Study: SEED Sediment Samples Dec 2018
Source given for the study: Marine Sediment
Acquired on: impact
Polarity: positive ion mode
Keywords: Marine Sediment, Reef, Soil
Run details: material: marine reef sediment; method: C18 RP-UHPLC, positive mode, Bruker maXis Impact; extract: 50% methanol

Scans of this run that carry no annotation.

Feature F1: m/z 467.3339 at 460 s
223.0642:9 224.0593:6 225.0432:11 226.0425:9 243.1028:4 269.0013:4 281.0480:4 283.0495:13 299.0605:7 300.0630:5 301.0621:10 467.3357:100

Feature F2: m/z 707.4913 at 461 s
706.4255:1 707.4917:100

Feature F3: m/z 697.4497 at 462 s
226.9480:2 283.2634:2 656.7305:1 662.3951:1 694.0774:1 694.4275:18 694.9310:17 695.4293:10 695.9355:4 697.4490:100

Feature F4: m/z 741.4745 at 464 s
200.9508:3 226.9515:3 283.2608:2 713.4371:5 713.9417:4 738.4567:45 738.9556:42 739.4570:18 739.9612:6 741.4748:100

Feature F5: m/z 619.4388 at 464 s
269.9405:1 289.9435:1 331.9540:1 351.9608:1 353.9525:1 393.9710:2 413.9774:1 415.9729:1 455.9867:2 457.9836:1 475.9928:2 477.9901:3 540.0061:10 541.0066:1 558.0162:3 596.6906:1 597.0242:1 619.4393:100

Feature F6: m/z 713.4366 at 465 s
158.9643:1 200.9577:1 216.9212:1 283.2568:1 307.2639:2 378.9240:1 519.2593:2 520.2694:1 647.3894:1 670.3906:1 711.4641:3 711.9316:1 713.4378:100

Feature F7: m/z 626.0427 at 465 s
540.0052:4 541.0065:9 559.0219:4 622.0283:10 623.0329:100 624.0365:19 626.0411:15

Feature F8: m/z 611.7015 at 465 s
90.9771:5 158.9655:7 200.9535:26 216.9230:9 218.9138:4 226.9518:7 309.2762:7 567.3499:7 568.0051:5 609.3975:95 611.7001:100

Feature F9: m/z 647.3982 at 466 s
89.0604:1 307.2645:2 308.2680:1 626.0369:1 647.3975:100

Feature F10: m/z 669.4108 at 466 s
95.0857:1 200.9524:1 307.2624:2 603.3787:1 603.8683:1 626.0453:1 669.4102:100

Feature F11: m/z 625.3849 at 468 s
477.9902:4 540.0067:11 558.0153:3 622.0290:84 623.0320:22 625.3842:100

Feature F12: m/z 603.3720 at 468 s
307.2636:2 603.3716:100

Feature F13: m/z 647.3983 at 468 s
308.2697:2 581.3574:57 581.8596:42 582.3637:12 603.3730:3 645.3973:3 647.3962:100

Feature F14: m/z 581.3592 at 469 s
307.2619:2 581.3587:100

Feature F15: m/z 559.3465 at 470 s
307.2639:2 559.3453:100

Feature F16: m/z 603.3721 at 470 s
128.9516:1 158.9600:1 226.9513:1 307.2647:1 537.3334:7 537.8344:6 538.3357:2 603.3719:100

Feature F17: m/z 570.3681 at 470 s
537.3320:100 537.8344:46 538.3352:20

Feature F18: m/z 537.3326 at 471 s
307.2641:1 537.3323:100

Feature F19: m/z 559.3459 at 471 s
307.2630:1 559.3452:100

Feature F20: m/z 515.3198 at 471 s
89.0607:1 95.0862:1 133.0859:1 307.2635:2 515.3191:100

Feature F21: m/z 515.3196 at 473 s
307.2628:1 515.3189:100

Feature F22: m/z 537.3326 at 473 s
79.0557:1 109.0993:1 200.9530:4 307.2613:1 471.2929:6 471.7993:3 537.3320:100

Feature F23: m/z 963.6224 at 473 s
963.6232:100

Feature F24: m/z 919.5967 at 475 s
919.5964:100

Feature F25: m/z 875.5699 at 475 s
875.5701:100

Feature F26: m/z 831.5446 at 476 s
831.5447:100

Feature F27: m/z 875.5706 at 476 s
875.5707:100

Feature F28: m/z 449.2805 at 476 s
449.2782:100

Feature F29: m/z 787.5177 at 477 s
787.5178:100

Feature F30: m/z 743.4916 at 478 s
743.4917:100

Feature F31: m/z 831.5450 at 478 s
226.9526:1 699.4684:1 829.5272:1 831.5438:100

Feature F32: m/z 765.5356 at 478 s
89.0608:8 95.0861:5 109.1023:4 133.0865:8 226.9543:4 289.2518:5 307.2628:100 308.2664:26 351.2890:4 699.4670:53 700.4682:23 701.4802:6

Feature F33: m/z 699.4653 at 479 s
699.4654:100

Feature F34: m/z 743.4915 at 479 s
743.4915:100

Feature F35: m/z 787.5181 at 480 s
200.9557:1 226.9470:1 378.9134:1 446.9023:1 655.4434:1 656.4403:1 785.5068:2 787.5181:100

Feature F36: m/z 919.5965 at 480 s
919.4464:1 919.5961:100

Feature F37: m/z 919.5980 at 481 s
140.0698:1 216.9220:1 226.9497:2 308.2650:1 378.9182:1 787.5156:2 788.5323:1 831.5419:1 885.0583:1 917.5708:1 919.5972:100

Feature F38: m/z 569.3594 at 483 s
567.3867:100 569.3589:28

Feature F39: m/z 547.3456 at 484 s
283.2622:3 284.2656:1 307.2639:2 308.2681:1 479.3340:1 545.4080:1 547.3452:100

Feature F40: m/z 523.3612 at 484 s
243.1222:1 283.2636:5 284.2673:1 523.3605:100
